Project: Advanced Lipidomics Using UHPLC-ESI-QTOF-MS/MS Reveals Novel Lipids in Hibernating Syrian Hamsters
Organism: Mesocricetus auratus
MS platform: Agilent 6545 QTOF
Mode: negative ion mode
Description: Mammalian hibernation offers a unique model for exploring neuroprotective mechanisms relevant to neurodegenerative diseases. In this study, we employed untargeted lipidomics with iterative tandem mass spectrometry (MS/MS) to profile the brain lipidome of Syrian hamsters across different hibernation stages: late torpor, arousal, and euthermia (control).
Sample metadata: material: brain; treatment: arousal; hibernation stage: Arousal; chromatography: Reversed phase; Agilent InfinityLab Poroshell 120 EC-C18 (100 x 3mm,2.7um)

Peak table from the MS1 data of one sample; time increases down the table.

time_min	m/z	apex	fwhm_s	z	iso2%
1.12	341.212	9.2e2	4	-	-
1.12	219.102	7.7e2	2	-	-
1.12	279.232	7.2e2	4	-	-
1.12	423.057	6.8e2	3	-	-
1.13	161.006	1.8e3	39	-	-
1.13	207.140	9.7e2	3	-	-
1.14	430.125	6.7e2	3	-	-
1.16	289.086	2.1e3	3	-	-
1.16	263.165	7.5e2	3	-	-
1.17	295.227	1.6e3	5	-	-
1.17	317.211	1.1e3	4	-	-
1.18	371.065	7.6e2	4	-	-
1.20	387.156	1.3e3	4	-	-
1.22	226.164	1.1e3	28	-	-
1.24	194.082	1.2e3	4	-	-
1.25	299.026	9.0e2	6	-	-
1.26	289.087	1.9e3	5	1	-
1.26	293.183	7.6e2	2	-	-
1.27	265.147	3.7e3	3	1	-
1.27	297.153	1.4e3	9	1	-
1.27	185.154	1.7e3	3	-	-
1.29	243.196	6.7e2	2	-	-
1.30	208.097	2.2e3	3	-	-
1.31	428.208	9.0e2	3	-	-
1.31	373.045	7.5e2	3	-	-
1.32	200.954	8.6e2	58	-	-
1.39	297.243	2.6e3	4	1	-
1.39	216.978	6.9e2	41	-	-
1.43	233.154	1.3e3	3	-	-
1.43	309.173	1.3e3	3	-	-
1.45	223.025	1.3e3	7	-	-
1.45	317.212	1.2e3	3	-	-
1.46	299.259	1.7e3	4	-	-
1.46	396.217	8.7e2	2	-	-
1.47	311.168	3.9e3	10	-	-
1.47	319.228	2.2e3	4	1	-
1.47	102.974	9.6e2	4	-	-
1.49	341.211	1.2e3	3	-	-
1.50	250.144	2.1e3	3	-	-
1.50	364.960	1.3e3	66	-	-
1.52	353.200	7.4e2	3	-	-
1.53	123.969	2.1e3	67	-	-
1.53	343.227	1.6e3	4	1	-
1.54	217.003	2.8e3	142	-	-
1.55	169.972	7.6e2	19	-	-
1.62	295.227	9.7e2	6	-	-
1.64	188.959	7.0e2	10	-	-
1.65	165.041	6.7e2	4	-	-
1.66	568.268	4.7e3	4	1	-
1.66	590.250	1.3e3	4	1	-
1.67	282.957	1.9e3	69	-	-
1.68	225.186	4.8e3	4	1	-
1.68	619.288	1.5e3	3	1	-
1.68	180.940	1.0e3	109	-	-
1.68	285.044	1.0e3	2	-	-
1.69	373.045	1.3e3	3	1	32
1.70	102.974	7.3e2	2	-	-
1.71	433.317	1.4e3	8	-	-
1.72	102.965	1.7e3	49	-	-
1.72	555.271	1.6e3	4	1	-
1.73	431.301	3.0e3	4	1	-
1.74	410.236	8.8e2	3	-	-
1.75	293.178	1.5e3	5	-	-
1.75	221.155	1.1e3	5	-	-
1.75	384.254	7.7e2	2	-	-
1.80	360.254	8.1e2	3	-	-
1.82	531.213	2.8e3	4	1	-
1.85	102.974	7.1e2	6	-	-
1.85	188.960	7.0e2	26	-	-
1.90	431.301	1.8e3	4	-	-
1.91	433.316	7.0e2	5	-	-
1.94	446.963	1.0e3	64	-	-
1.95	626.346	9.2e2	3	1	-
1.96	388.285	1.4e3	4	-	-
1.96	552.330	1.2e3	8	1	-
2.00	342.264	2.0e3	4	1	-
2.00	251.201	1.7e3	9	-	-
2.01	431.301	2.3e3	4	1	-
2.01	602.345	1.2e3	4	1	-
2.01	328.983	8.6e2	48	-	-
2.02	528.965	7.4e2	12	-	-
2.03	239.201	3.4e3	4	1	-
2.04	433.316	1.1e3	3	-	-
2.04	337.205	7.0e2	5	-	-
2.05	606.281	1.5e3	4	1	-
2.05	571.288	1.3e3	3	-	-
2.05	450.262	8.6e2	5	-	-
2.05	688.284	8.0e2	4	1	-
2.10	626.345	3.8e3	4	1	-
2.10	582.281	1.6e3	4	-	-
2.10	124.966	1.6e3	89	-	-
2.10	664.284	8.1e2	5	-	-
2.10	708.349	6.8e2	4	-	-
2.12	583.285	6.7e2	3	-	-
2.17	368.280	1.3e3	6	-	-
2.17	309.205	9.8e2	3	-	-
2.17	710.265	8.5e2	4	1	-
2.17	726.239	7.9e2	4	-	-
2.17	714.277	7.8e2	4	-	-
2.17	169.972	7.4e2	25	-	-
2.17	684.348	6.8e2	5	-	-
2.18	688.283	3.8e3	4	1	-
2.18	632.275	1.0e3	4	1	-
2.18	852.289	9.7e2	3	-	-
2.18	622.254	9.3e2	3	-	-
2.18	644.236	8.4e2	3	1	-
2.18	597.304	6.8e2	5	-	-
2.19	770.286	1.7e3	4	1	-
2.21	497.076	1.6e3	4	1	33
2.23	578.346	9.4e2	4	1	-
2.23	388.252	7.2e2	4	-	-
2.25	664.283	3.4e3	4	1	-
2.25	522.281	1.7e3	5	1	-
2.25	686.265	9.6e2	4	-	-
2.25	828.289	8.2e2	4	-	-
2.26	746.287	1.4e3	4	1	-
2.26	598.254	7.1e2	5	-	-
2.26	608.275	9.6e2	4	-	-
2.30	239.060	4.1e3	4	-	-
2.30	101.967	2.4e3	112	-	-
2.30	338.268	1.2e3	4	-	-
2.30	165.041	9.8e2	3	-	-
2.30	240.060	8.6e2	4	-	-
2.30	297.047	6.8e2	3	-	-
2.31	476.278	1.3e3	4	1	-
2.31	169.984	1.0e3	35	-	-
2.31	469.027	7.1e2	39	-	-
2.34	509.288	1.1e3	4	1	-
2.34	246.981	8.5e2	12	-	-
2.35	693.972	7.3e2	24	-	-
2.36	182.970	1.3e3	14	-	-
2.36	279.268	7.9e2	5	-	-
2.36	323.259	2.1e3	5	1	-
2.37	335.220	1.6e3	4	-	-
2.40	423.250	1.3e3	3	-	-
2.41	301.216	2.0e3	3	1	-
2.41	305.215	1.3e3	12	-	-
2.41	229.196	1.1e3	4	-	-
2.41	434.233	8.3e2	4	-	-
2.41	633.179	7.8e2	5	-	-
2.41	636.349	7.5e2	4	-	-
2.41	677.454	4.3e3	3	1	15
2.41	435.230	3.0e3	4	1	-
2.41	412.211	2.7e3	4	1	-
2.41	1248.233	2.7e3	4	1	-
2.41	553.400	2.2e3	3	1	-
2.41	349.214	2.2e3	4	1	-
2.41	393.242	2.2e3	4	1	-
2.41	655.244	2.0e3	4	1	-
2.41	363.209	1.8e3	3	1	41
2.41	759.457	1.6e3	3	1	-
2.41	447.191	1.5e3	4	-	-
2.41	411.215	1.4e3	4	-	-
2.41	841.460	1.3e3	3	1	-
2.41	191.181	1.3e3	3	-	-
2.41	385.190	1.1e3	4	1	35
2.41	666.484	9.4e2	3	1	-
2.41	529.195	9.0e2	4	-	-
2.41	431.218	8.8e2	4	-	-
2.41	463.207	8.4e2	4	-	-
2.41	735.522	8.0e2	3	1	-
2.41	473.191	7.5e2	3	-	-
2.41	599.235	6.9e2	3	-	-
2.42	573.242	3.1e3	4	1	-
2.42	517.233	8.5e2	4	-	-
2.42	737.244	8.4e2	4	-	-
2.42	249.186	7.2e2	3	-	-
2.43	545.210	1.8e3	4	1	-
2.45	169.983	9.8e2	4	-	-
2.47	228.938	1.1e3	20	-	-
2.47	328.984	8.3e2	9	-	-
2.47	102.974	7.7e2	4	-	-
2.49	511.017	8.8e2	8	-	-
2.49	170.969	7.8e2	9	-	-
2.50	366.301	1.0e3	4	-	-
2.51	180.975	9.8e2	9	-	-
2.51	452.277	2.2e3	4	1	-
2.51	356.280	1.7e3	4	1	-
2.52	200.892	1.4e3	70	-	-
2.52	551.010	6.7e2	7	-	-
2.53	528.965	6.8e2	10	-	-
2.54	361.259	3.5e3	3	1	-
2.56	449.267	1.1e3	4	-	-
2.57	423.191	8.6e2	5	-	-
2.58	631.244	2.1e3	4	1	-
2.58	711.457	2.0e3	3	1	-
2.58	589.233	9.4e2	4	-	-
2.58	875.464	8.6e2	3	1	-
2.58	713.245	8.3e2	5	-	-
2.58	407.217	7.8e2	5	-	-
2.58	671.236	7.6e2	4	1	54
2.58	723.540	7.5e2	3	1	-
2.58	461.222	7.4e2	4	-	-
2.58	505.194	7.3e2	4	-	-
2.58	399.220	6.9e2	3	-	-
2.59	259.243	4.4e3	3	1	-
2.59	549.241	4.0e3	4	1	-
2.59	411.230	3.4e3	4	1	-
2.59	1224.234	3.2e3	4	1	11
2.59	388.211	2.7e3	4	1	-
2.59	325.213	2.5e3	4	1	-
2.59	369.242	2.3e3	4	1	-
2.59	529.400	2.3e3	4	1	-
2.59	521.210	1.5e3	3	-	-
2.59	793.460	1.5e3	3	1	-
2.59	387.215	1.2e3	4	-	-
2.59	711.522	1.2e3	3	1	-
2.59	285.221	1.2e3	4	-	-
2.59	439.207	1.1e3	4	1	-
2.59	361.191	1.1e3	4	1	27
2.59	642.485	1.1e3	4	1	-
2.59	880.567	1.0e3	3	1	-
2.59	543.224	6.8e2	4	-	-
2.60	798.564	2.0e3	3	1	-
2.60	231.212	1.2e3	3	-	-
2.60	405.208	9.0e2	3	-	-
2.60	502.293	7.8e2	5	-	-
2.61	636.349	3.7e3	4	1	-
2.61	718.352	1.8e3	4	1	-
2.61	491.239	1.3e3	5	1	67
2.61	304.051	9.5e2	3	-	-
2.61	299.258	9.2e2	19	-	-
2.61	662.362	8.5e2	5	-	-
2.61	755.234	6.8e2	5	3	-
2.61	542.290	4.3e3	4	1	-
2.61	480.314	9.7e2	4	-	-
2.61	800.354	8.5e2	4	-	-
2.61	161.006	6.9e2	21	-	-
2.64	206.936	9.4e2	41	-	-
2.65	526.292	2.5e3	3	1	-
2.66	102.975	8.2e2	10	-	-
2.67	321.244	9.6e2	3	-	-
2.67	379.212	7.4e2	4	-	-
2.68	227.201	3.9e3	5	1	-
2.68	361.236	3.7e3	3	1	-
2.68	443.240	1.4e3	4	-	-
2.68	395.239	8.1e2	4	-	-
2.69	377.216	9.4e2	4	-	-
2.70	616.283	1.6e3	3	1	-
2.70	560.294	1.2e3	4	-	-
2.71	291.232	9.7e2	4	-	-
2.71	642.298	7.8e2	5	-	-
2.71	698.286	7.7e2	4	-	-
2.71	534.281	2.3e3	4	1	-
2.71	430.296	2.3e3	4	-	-
2.71	431.299	1.1e3	3	-	-
2.71	317.225	7.1e2	5	-	-
2.74	469.022	7.9e2	3	-	-
2.76	528.309	2.9e3	3	1	-
2.76	396.901	7.1e2	27	-	-
2.76	826.370	8.5e2	4	1	-
2.77	662.365	2.8e3	4	1	-
2.78	744.367	1.6e3	4	1	-
2.78	517.254	8.9e2	4	-	-
2.78	410.985	8.0e2	26	-	-
2.79	346.274	2.0e3	3	-	-
2.79	178.944	9.9e2	48	-	-
2.79	606.356	7.0e2	5	-	-
2.81	305.248	4.1e3	4	1	-
2.81	382.296	4.0e3	3	1	-
2.81	223.022	1.0e3	29	-	-
2.83	363.290	9.0e2	4	-	-
2.84	1006.009	1.2e3	26	-	-
2.86	461.291	2.7e3	3	-	-
2.86	394.904	9.7e2	7	-	-
2.86	560.296	4.5e3	4	1	-
2.86	599.319	3.9e3	4	1	9
2.86	724.302	1.4e3	4	1	-
2.86	806.306	8.8e2	3	1	-
2.86	664.281	6.9e2	5	-	-
2.87	642.299	2.9e3	4	1	-
2.87	586.290	7.0e2	4	-	-
2.88	117.019	7.3e2	25	-	-
2.89	102.974	8.5e2	8	-	-
2.91	524.299	2.9e3	4	1	-
2.91	655.421	1.3e3	3	1	-
2.91	610.312	1.2e3	3	1	-
2.91	411.251	2.6e3	3	1	-
2.91	493.254	9.3e2	3	-	-
2.91	546.281	8.2e2	4	-	-
2.91	427.231	6.7e2	4	-	-
2.92	433.271	1.5e3	4	1	-
2.93	341.306	1.7e3	4	-	-
2.95	437.290	3.7e3	3	1	-
2.95	110.007	1.4e3	50	-	-
2.96	551.011	8.1e2	24	-	-
2.97	375.275	7.6e2	3	-	-
2.98	528.965	8.0e2	27	-	-
3.00	387.251	1.8e3	3	1	-
3.01	143.991	1.6e3	35	-	-
3.01	204.940	8.0e2	7	-	-
3.01	351.290	8.1e2	4	-	-
3.05	407.315	9.6e2	3	-	-
3.05	285.221	8.8e2	3	-	-
3.06	633.509	4.0e3	3	1	-
3.06	297.047	3.1e3	3	1	18
3.06	149.009	1.2e3	3	-	-
3.06	365.266	1.0e3	28	-	-
3.06	571.109	8.1e2	3	-	-
3.06	572.110	6.9e2	3	-	-
3.07	436.283	4.8e3	4	-	-
3.07	165.040	2.1e3	3	-	-
3.07	363.230	1.1e3	5	-	-
3.07	321.241	9.7e2	5	-	-
3.07	779.463	8.2e2	4	1	-
3.07	861.465	7.1e2	3	-	-
3.07	594.485	6.8e2	4	-	-
3.08	583.245	3.4e3	3	1	-
3.08	1176.234	2.4e3	4	1	-
3.08	533.454	2.0e3	3	1	-
3.08	340.208	1.9e3	5	-	-
3.08	665.246	1.7e3	4	1	-
3.08	615.458	1.6e3	3	1	-
3.08	481.400	1.6e3	4	1	-
3.08	663.522	1.6e3	3	1	-
3.08	697.461	1.2e3	3	1	-
3.08	351.220	9.8e2	4	-	-
3.08	675.542	9.5e2	3	1	-
3.08	518.287	9.2e2	3	-	-
3.08	393.267	8.9e2	3	-	-
3.08	495.224	8.1e2	4	-	-
3.08	661.527	7.9e2	3	1	-
3.08	358.250	7.1e2	39	-	-
3.08	600.289	6.7e2	4	-	-
3.09	501.241	4.0e3	4	1	-
3.09	459.231	1.4e3	4	1	-
3.09	541.233	1.1e3	4	1	57
3.09	623.236	1.0e3	4	-	-
3.09	377.228	1.0e3	5	-	-
3.09	707.236	8.5e2	5	1	-
3.10	408.919	1.0e3	27	-	-
3.11	375.275	2.5e3	3	1	-
3.12	102.974	6.7e2	5	-	-
3.13	413.291	6.7e2	4	-	-
3.16	293.248	1.4e3	8	1	-
3.16	387.251	1.1e3	4	-	-
3.16	377.305	1.1e3	5	1	-
3.18	669.457	8.0e2	6	-	-
3.19	298.275	9.4e2	4	-	-
3.19	469.006	7.9e2	4	-	-
3.20	955.970	7.3e2	6	-	-
3.21	468.942	8.7e2	36	-	-
3.21	519.292	8.5e2	28	-	-
3.21	351.290	1.8e3	4	1	-
3.21	626.304	1.4e3	4	-	-
3.22	544.301	2.1e3	4	1	-
3.22	451.283	1.6e3	3	1	-
3.22	299.025	6.9e2	14	-	-
3.23	410.917	9.1e2	29	-	-
3.26	815.255	7.0e2	7	1	-
3.26	470.939	6.9e2	38	-	-
3.26	347.257	1.5e3	5	1	-
3.26	582.377	1.2e3	4	1	-
3.26	649.253	1.1e3	6	1	54
3.26	471.250	8.4e2	6	-	-
3.26	491.323	7.4e2	4	-	-
3.26	521.241	7.2e2	5	-	-
3.27	585.486	4.5e3	3	1	12
3.27	609.260	3.7e3	5	1	12
3.27	689.538	2.7e3	4	1	30
3.27	1202.249	2.6e3	5	1	15
3.27	507.416	2.4e3	4	1	-
3.27	366.226	2.4e3	4	-	-
3.27	389.245	2.3e3	5	-	-
3.27	377.236	2.1e3	4	1	-
3.27	831.495	1.8e3	3	1	-
3.27	567.250	1.6e3	5	1	50
3.27	913.495	9.9e2	3	1	-
3.27	553.252	9.5e2	4	1	-
3.27	620.500	9.2e2	5	1	-
3.27	321.241	8.5e2	5	-	-
3.27	388.249	7.9e2	5	-	-
3.27	391.252	7.6e2	5	-	-
3.27	493.319	7.5e2	4	-	-
3.27	439.237	7.2e2	5	-	-
3.28	667.489	3.4e3	3	1	15
3.28	749.492	2.4e3	3	1	18
3.28	403.245	2.3e3	5	1	-
3.28	485.247	1.9e3	5	1	24
3.28	701.557	1.5e3	4	1	23
3.28	421.280	1.0e3	5	-	-
3.28	499.262	8.0e2	4	-	-
3.28	341.269	8.0e2	7	-	-
3.28	381.174	6.6e2	3	-	-
3.29	691.262	1.7e3	6	1	-
3.29	365.263	1.4e3	8	-	-
3.29	687.541	1.4e3	5	1	-
3.29	733.251	8.8e2	7	1	-
3.29	365.231	6.9e2	6	-	-
3.29	469.215	6.8e2	5	-	-
3.30	423.057	1.6e3	4	-	-
3.31	480.324	1.4e3	8	-	-
3.31	635.502	8.4e2	2	-	-
3.31	495.096	7.7e2	3	-	-
3.31	424.058	7.4e2	4	-	-
3.31	429.247	1.8e3	4	1	65
3.31	425.053	1.4e3	3	1	-
3.31	416.242	6.9e2	3	-	-
3.32	495.270	2.0e3	3	1	-
3.32	577.272	1.2e3	3	-	-
